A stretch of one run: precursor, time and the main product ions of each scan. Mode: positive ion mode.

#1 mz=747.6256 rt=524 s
630.6136:100 648.6245:29 262.2525:18 606.5499:14 184.0726:11 612.6025:10 280.2639:3 600.6021:2 59.0634:2

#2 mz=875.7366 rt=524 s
875.7366:100 817.7092:20 59.0632:4 184.0740:3 840.7042:3 576.5060:2 195.0351:2 575.4933:1 858.7041:1 788.6282:1 575.4321:1 548.4708:1 812.5176:1 734.6139:1 832.6104:1 604.5369:1 602.5198:1 816.6935:1 845.5699:1

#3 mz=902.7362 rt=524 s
902.7425:100 844.6705:45 603.4611:13 631.4885:10 575.5029:6 885.7145:6 603.5331:5 184.0734:4 253.0889:4 867.6992:3 195.0352:1 708.5192:1 293.2104:1 717.6685:1 59.0627:1

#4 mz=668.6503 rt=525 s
668.6499:100 650.6381:50 633.5734:35 395.3155:15 369.3012:12 369.3334:11 577.5149:10 339.2890:9 397.3299:9 549.4814:6 632.6266:6 282.2781:5 300.2882:4 341.3068:4 367.3171:4 264.2680:3 651.5906:3 563.4987:3 318.2985:2 368.3867:2 265.2550:2 367.2828:2

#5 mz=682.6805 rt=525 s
647.5818:100 619.6196:38 665.5872:28 383.3347:21 59.0631:17 340.2946:17 637.6281:15 382.3421:12 341.2959:9 381.3361:8 339.2852:8 395.3129:7 250.2520:6 563.5002:6 423.3596:5 411.3465:5 665.4696:5 327.2847:5 665.4455:5 251.2571:5 465.3895:4 577.5131:4

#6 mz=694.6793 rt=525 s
395.3146:100 423.3453:36 603.5317:34 575.5005:33 59.0632:19 579.5303:15 659.5820:15 677.5793:9 618.6168:5 409.3270:4 265.2517:4 397.3304:4 589.5097:3 342.3087:3 393.3248:2 339.2871:2 341.3019:2 392.3237:2 421.3307:2

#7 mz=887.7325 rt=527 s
887.7245:100 829.7092:21 852.7094:10 184.0729:4 788.6061:3 870.7105:2 572.4716:2 237.0831:2 573.4794:1 59.0633:1 829.6415:1 687.6254:1 576.4995:1 574.4842:1 548.4844:1 590.4713:1 852.5692:1 195.0356:1 547.4723:1 574.5065:1 788.6342:1 600.4995:1

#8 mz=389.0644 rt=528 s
195.0362:100 116.9683:30 371.0543:19 389.0642:5 134.9790:4

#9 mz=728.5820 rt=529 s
728.5775:100 575.4982:76 457.3268:45 429.2964:32 383.3281:17 431.3129:11 455.3137:8 119.0499:5 365.3247:3 339.2878:3 711.5715:2

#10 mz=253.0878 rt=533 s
195.0367:100 116.9688:72 59.0636:45 253.0883:11 134.9795:5 114.9530:3 88.9372:3 152.9902:3

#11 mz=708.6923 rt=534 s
708.6890:100 409.3300:32 59.0633:20 437.3625:17 575.5002:13 603.5343:8 632.6294:7 381.3011:5 547.4676:4 521.4557:4 465.3940:3 423.3524:3 631.5629:3 463.3788:2 589.5123:2 673.5984:2 691.5864:2 519.4341:2 264.2683:2 491.4036:2 650.6395:1 493.4212:1

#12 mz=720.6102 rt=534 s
720.6113:100 423.3488:25 601.5175:20 421.3318:19 395.3166:10 703.6055:10 184.0738:8 579.5326:6 629.5461:5 685.6008:5 605.5461:4 449.3590:4 396.3536:2 397.3547:2 339.2874:2 621.6208:2 59.0635:2 573.4968:1 702.6620:1 397.3284:1 341.3051:1 575.4968:1

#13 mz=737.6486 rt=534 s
632.6283:100 737.6512:84 650.6398:33 638.6384:29 264.2691:22 620.6334:16 59.0632:9 614.6193:8 602.6219:3 282.2778:3 702.5816:2 252.2674:2

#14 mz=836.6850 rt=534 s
547.4706:100 801.6918:43 549.4843:31 575.4991:24 819.6957:21 519.4387:14 521.4540:13 565.4745:12 545.4566:10 563.4650:7 591.4967:7 573.4839:7 537.4440:7 577.5093:5 564.4632:5 783.6843:4 777.5884:4 576.5065:3 536.4392:3 311.2585:3 184.0742:3 548.4730:2

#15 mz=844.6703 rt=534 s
844.6813:100 195.0368:46 184.0742:18 116.9688:3 682.6949:3 632.6338:2 664.6823:2 786.6036:2 185.0768:1

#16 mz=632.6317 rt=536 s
632.6288:100 264.2682:67 614.6199:21 282.2789:16 252.2684:9 602.6209:6 368.3880:4 630.6039:2 292.2988:2

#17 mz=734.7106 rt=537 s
734.7070:100 184.0728:42 59.0628:13 463.3770:10 547.4674:7 491.4026:6 635.6469:5 519.4380:4 717.5987:3 658.6528:3 437.3581:2 185.0757:2 732.2645:2 186.0755:1 640.6282:1 369.3470:1 435.3449:1 493.4205:1 545.4588:1

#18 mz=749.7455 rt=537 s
632.6289:100 650.6397:29 264.2671:24 749.7404:18 614.6190:10 282.2760:4 602.6180:2

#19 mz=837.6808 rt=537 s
550.4858:100 548.4724:99 778.6001:68 802.6915:67 549.4835:50 547.4651:41 566.4803:36 564.4668:34 576.5027:30 654.6114:29 820.7028:27 592.5002:26 563.4659:22 565.4777:21 538.4517:21 522.4562:17 537.4455:16 575.5004:12 546.4534:12 520.4469:11 591.4991:9 521.4548:9

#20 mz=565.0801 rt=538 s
371.0548:100 195.0365:27 329.0065:14 565.0870:7 310.9966:5 353.0460:4 268.9497:3 116.9687:3

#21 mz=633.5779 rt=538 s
264.2693:100 265.2723:80 615.6237:43 282.2794:17 283.2830:13 603.6232:10 252.2695:10 253.2726:8 631.6073:4 369.3936:4 368.3896:3

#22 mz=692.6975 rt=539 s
692.6959:100 577.5161:28 672.6246:26 369.3371:17 59.0633:15 657.5834:12 674.6708:9 593.5906:5 675.5882:4 393.3300:4 184.0717:3 423.3831:3 100.1178:3 289.2520:2 634.6396:2 634.6685:2 271.2391:2 675.4719:2 672.6618:2 551.4883:2 339.2901:2 205.1931:2

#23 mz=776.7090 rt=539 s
776.7042:100 659.6504:40 100.1132:24 582.5820:21 184.0736:17 677.6516:12 658.6461:10 641.6341:6 716.5488:5 264.2714:4 292.3032:3 676.6480:3 265.2700:2 83.0868:2 291.2883:2 759.5901:2 378.2735:1 125.0010:1 290.2819:1 298.3095:1 59.0639:1 185.0753:1

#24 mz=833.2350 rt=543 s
833.2361:100 355.0689:15 356.0698:12 281.0505:6 221.0840:3 282.0517:3 504.1053:3 184.0730:3 430.0877:3 429.0860:2 341.0168:2 503.1037:2 416.0352:2 415.0352:2 578.1237:2 222.0846:1 342.0168:1 816.2071:1 691.6472:1 266.9980:1 207.0328:1 195.0359:1

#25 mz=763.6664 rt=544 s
646.6453:100 664.6552:30 278.2847:21 184.0731:9 628.6409:8 59.0631:6 658.6411:5 296.2966:3 616.6389:3

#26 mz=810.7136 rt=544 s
577.5160:100 549.4843:100 810.7078:94 184.0734:53 750.6256:41 751.5214:33 521.4545:32 523.4691:28 565.4809:24 537.4489:21 551.4999:19 627.5280:16 313.2731:15 519.4390:14 793.6819:14 493.4250:8 605.5481:7 775.6719:6 725.6053:6 311.2587:5 339.2896:5 495.4431:4

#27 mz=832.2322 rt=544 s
832.2341:100 355.0708:25 184.0736:8 281.0521:8 503.1024:5 429.0909:4 221.0840:4 691.6395:3 341.0171:3 415.0301:2 690.6357:2 772.6035:2 266.9987:2 577.1313:1 295.1056:1 815.6710:1 207.0312:1 649.5129:1 810.6019:1 400.9849:1 185.0773:1 489.0547:1

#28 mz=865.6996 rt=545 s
865.6967:100 576.5062:31 830.7281:21 575.5004:17 548.4752:16 848.7396:11 547.4709:9 806.6356:8 550.4896:6 682.6465:4 574.4852:3 549.4874:3 604.5356:2 602.5207:2 578.5220:2 573.4901:2 577.5147:1 566.4805:1 594.5129:1 812.7169:1 601.5197:1 592.4935:1

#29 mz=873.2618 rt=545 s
873.2642:100 184.0743:77 195.0367:36 865.7117:10 185.0761:7 59.0635:7 601.5090:6 603.5408:6 815.5953:5 195.0548:5 575.4991:5 548.4752:4 547.4857:4 814.6185:4 561.4616:3 806.6210:3 589.5083:3 577.5178:3 856.7455:3 838.6935:3 116.9680:3 806.6451:3

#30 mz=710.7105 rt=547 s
710.7070:100 59.0633:18 675.6121:10 647.6467:5 652.6594:3 634.6453:2 493.4230:2 439.3749:1 423.3654:1 693.6165:1 665.6590:1 465.3922:1 411.3505:1 708.4304:1 410.3657:1 479.4102:1 521.4528:1 278.2845:1 451.3721:1 425.3844:1 340.2927:1 369.3478:1

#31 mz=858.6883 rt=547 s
858.6926:100 195.0360:33 184.0728:10 841.6868:4 717.6603:2 116.9681:2 587.4631:2 646.6402:2 559.4302:1 547.4697:1 575.5065:1 763.5087:1 573.4843:1

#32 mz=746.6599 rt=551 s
746.6528:100 711.6210:63 729.6349:48 605.5453:47 184.0729:44 339.2874:15 447.3835:13 449.4014:12 337.2693:7 423.3796:7 473.4111:6 373.3410:6 445.3651:5 395.3475:5 313.2723:5 421.3632:5 341.3026:4 363.2832:4 629.5406:4 593.5454:4 391.3147:4 728.6938:3

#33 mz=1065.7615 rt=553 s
1065.7610:100 871.7197:77 195.0354:48 870.7189:4 783.5683:3 869.7195:3 1047.7599:2 184.0717:2 870.7483:2 116.9682:2 1048.8593:2 870.6797:2 895.7124:2

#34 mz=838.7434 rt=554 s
549.4852:100 838.7381:75 551.5005:35 565.4782:33 547.4692:27 577.5153:21 821.7147:16 803.7045:15 521.4547:14 538.4507:7 539.4568:7 564.4648:7 593.5088:7 523.4698:6 567.4875:6 575.5024:5 579.5231:5 778.5826:4 563.4845:4 550.4893:4 566.4849:3 578.5198:3

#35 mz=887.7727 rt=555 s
852.7080:100 870.7170:73 576.5056:41 588.4650:36 195.0363:28 616.4998:23 575.4993:23 590.4796:20 587.4623:19 564.4680:18 604.5344:17 602.5207:15 184.0744:14 574.4890:11 563.4612:11 603.5320:11 615.4985:10 589.4822:9 601.5222:8 549.4886:8 550.4877:6 600.5042:6

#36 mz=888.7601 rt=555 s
888.7568:100 853.7224:49 589.4805:34 603.5312:27 575.4998:22 617.5095:16 591.4948:15 601.5157:15 577.5129:13 871.7279:12 573.4844:8 615.4943:8 571.4700:7 599.4990:4 547.4680:4 549.4832:4 565.4813:3 835.7077:3 563.4634:3 339.2888:2 233.1898:2 195.0356:2

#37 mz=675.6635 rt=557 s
640.6215:100 360.3501:39 642.2830:11 642.4798:9 675.6597:8 642.6684:7 641.6886:6 642.0678:6 658.6347:6 638.5752:4 281.2835:3 641.7169:2 641.9196:2 642.8818:2

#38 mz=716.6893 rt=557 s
716.6887:100 59.0631:43 575.4979:6 601.5098:1 522.5203:1

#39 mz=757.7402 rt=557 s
757.7383:100 100.1131:37 697.5829:9 337.2406:3 184.0733:3 338.2443:3 83.0873:2 604.5394:2 457.3268:1 637.5345:1 675.5882:1 458.3304:1 696.5789:1

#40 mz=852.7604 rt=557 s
195.0360:100 563.5008:42 852.7501:41 535.4685:16 549.4833:14 817.7225:12 561.4847:11 835.7294:10 575.5007:9 577.5150:7 551.4981:6 537.4841:5 547.4706:5 116.9680:5 579.4927:5 565.5153:4 553.4730:3 578.4901:3 581.4992:3 591.5323:2

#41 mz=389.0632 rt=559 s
195.0368:100 116.9692:30 371.0547:18 389.0636:6 134.9796:5 152.9896:2

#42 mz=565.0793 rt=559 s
371.0536:100 195.0366:28 329.0076:13 565.0804:9 310.9972:5 116.9699:3 353.0439:3 268.9512:3

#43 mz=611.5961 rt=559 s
593.5803:100 576.4990:96 313.2737:68 340.2921:38 311.2590:26 594.6113:21 339.2872:20 312.2602:19 285.2404:11 314.2807:10 340.3216:8 383.3748:8 594.5082:7 298.3095:6 338.2792:5 327.3443:4 298.3010:4 237.2163:3 312.2913:3 309.2857:3 270.2837:2 71.0879:2

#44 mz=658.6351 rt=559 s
640.6256:100 658.6443:33 360.3503:16 369.3495:8 641.5860:2

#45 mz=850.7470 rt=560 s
850.7418:100 577.4845:38 551.4655:34 563.4902:25 579.4941:23 549.4835:22 591.5005:16 605.5117:10 565.4818:8 833.7236:8 537.4812:3 535.4653:3 815.7130:2 575.4996:2 603.5353:2 578.5178:2 576.5012:2 550.4894:1 561.4860:1 619.5269:1 832.7426:1 768.6100:1

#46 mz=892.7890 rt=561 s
575.5007:100 603.5317:64 892.7825:53 857.7510:46 875.7637:22 577.5148:14 593.5059:13 605.5398:8 592.4987:8 601.5159:7 604.5376:6 591.4938:3 576.5043:3 339.2887:2 574.4887:2 839.7409:2 602.5234:2

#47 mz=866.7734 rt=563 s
577.5140:100 549.4838:96 575.4993:63 866.7685:41 831.7360:38 849.7460:24 551.4995:15 603.5306:7 593.5059:4 567.4925:4 579.5236:3 547.4690:3 605.5392:3 576.5045:3 578.5167:3

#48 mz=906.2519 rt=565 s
906.2522:100 589.5122:20 429.0872:20 870.7532:15 355.0685:14 603.5309:14 871.7624:14 606.5157:8 59.0632:7 617.5474:6 575.4997:6 341.0159:5 588.5095:5 590.5125:5 577.5144:4 587.4987:4 889.7731:4 604.5311:4 605.5104:4 221.0858:4 281.0500:3 576.5075:3

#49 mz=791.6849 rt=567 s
791.6823:100 774.7246:39 522.5219:13 59.0630:7 756.7130:5 184.0737:4 674.6794:4 540.5291:3 606.5468:3 733.5594:2 520.4337:2 548.4655:2 692.6774:2 519.4238:2 522.4525:2 494.4193:1 493.4142:1 774.6531:1 650.5119:1 547.4611:1 574.4957:1 546.4582:1

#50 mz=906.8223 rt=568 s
589.5136:100 871.7645:60 603.5298:57 889.7727:26 575.4982:20 617.5439:18 607.5164:13 591.5278:12 577.5118:11 605.5338:10 59.0632:9 606.5135:9 601.5175:8 604.5331:5 615.5262:3 903.8983:3 853.7510:3 593.5335:2 339.2864:2 563.4967:2

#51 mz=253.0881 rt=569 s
195.0363:100 116.9688:79 59.0636:46 253.0894:10 134.9789:7 152.9891:3 88.9386:3 114.9536:3

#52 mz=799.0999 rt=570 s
411.0450:100 217.0180:60 605.0706:32 799.0932:15 587.0576:4 393.0330:4

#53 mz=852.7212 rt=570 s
577.5162:100 579.4933:64 563.4999:40 835.7050:24 565.5070:23 551.5007:21 553.4451:16 591.5297:14 607.5245:10 537.4852:10 523.4694:9 549.4861:7 593.5110:6 535.4675:5 561.4848:5 313.2715:4 551.4318:4 817.7133:4 339.2882:3 605.5443:3 578.4811:3 578.5227:3

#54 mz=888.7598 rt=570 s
888.7551:100 589.4786:51 871.7310:35 577.5159:24 603.5298:22 853.7227:19 575.4989:14 615.4948:14 617.5088:13 591.4926:11 601.5148:10 565.4806:6 573.4840:4 549.4804:3 563.4644:2 339.2877:2 571.4694:2 259.2049:2 605.5488:2 619.5208:2 597.4843:1 587.4600:1

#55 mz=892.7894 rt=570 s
603.5304:100 575.4996:95 857.7519:60 892.7840:51 577.5150:28 601.5158:21 875.7611:18 593.5051:18 592.4984:11 605.5391:8 591.4946:5 619.5233:5 339.2891:4 604.5339:4 839.7400:4 573.4853:3 621.5301:3 549.4836:3 576.5002:3

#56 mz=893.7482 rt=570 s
604.5347:100 576.5045:94 858.7571:76 575.5009:53 603.5311:48 876.7667:24 578.5203:22 602.5185:17 577.5150:13 594.5098:10 593.5033:9 601.5175:7 840.7458:4 592.4982:4 339.2889:3 620.5283:3 606.5441:3 605.5400:3 574.4850:2 340.2916:2 550.4875:2

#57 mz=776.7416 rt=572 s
776.7344:100 522.5222:59 758.7332:24 505.4226:24 540.5321:22 507.4369:17 477.3906:12 479.4066:12 533.4529:12 494.4904:11 547.4672:10 519.4357:10 491.4068:7 561.4833:7 545.4543:7 284.2930:6 504.5112:6 589.5140:5 520.5060:4 535.4703:4 575.5005:4 512.4993:4

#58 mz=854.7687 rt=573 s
565.5146:100 854.7622:82 563.5010:54 549.4834:39 837.7432:21 551.5000:17 581.5012:16 580.4978:12 819.7307:12 579.5242:10 769.6248:10 537.4825:7 535.4680:7 553.5014:6 552.5052:6 59.0633:6 567.5153:4 577.5150:4 566.5226:3 184.0727:3 567.4850:2 578.5197:2

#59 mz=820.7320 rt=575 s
803.7617:100 820.7240:87 100.1134:14 785.7548:11 523.5235:10 521.5083:8 522.5224:5 538.5146:4 762.5742:3 541.5302:3 521.4542:2 184.0749:2 520.5059:2 540.5293:2 549.4766:2 537.4863:2 762.6061:2

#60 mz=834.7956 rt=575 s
549.4848:100 817.7414:55 535.4855:49 575.4994:37 547.4712:30 534.4850:25 521.4515:17 88.0769:11 577.5160:8 551.5007:6 603.5308:5 563.5151:5 563.4641:4 561.4521:3 59.0635:3 651.5234:3 775.5208:2 589.4736:2

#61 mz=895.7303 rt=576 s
895.7275:100 578.5188:25 577.5149:14 604.5336:10 860.7689:9 878.7778:7 603.5300:4 606.5454:4 576.5029:3 605.5437:2 613.4755:2 575.4987:1 580.5297:1 892.8475:1 596.5235:1 550.4862:1 579.5231:1 549.4836:1 594.5092:1

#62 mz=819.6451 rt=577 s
819.6398:100 802.7576:45 522.5201:11 784.7419:6 540.5311:4 520.5051:3 761.5788:2

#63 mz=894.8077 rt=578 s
577.5142:100 894.7957:39 603.5305:38 859.7654:26 605.5434:21 877.7761:17 575.4994:13 579.5258:6 604.5306:5 595.5182:4 549.4839:3 621.5336:3 578.5210:2 593.5027:2 594.5125:2

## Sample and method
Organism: Homo sapiens
Strain: HepG2
Material: cultured liver cells
Method: positive mode QTOF
Dataset: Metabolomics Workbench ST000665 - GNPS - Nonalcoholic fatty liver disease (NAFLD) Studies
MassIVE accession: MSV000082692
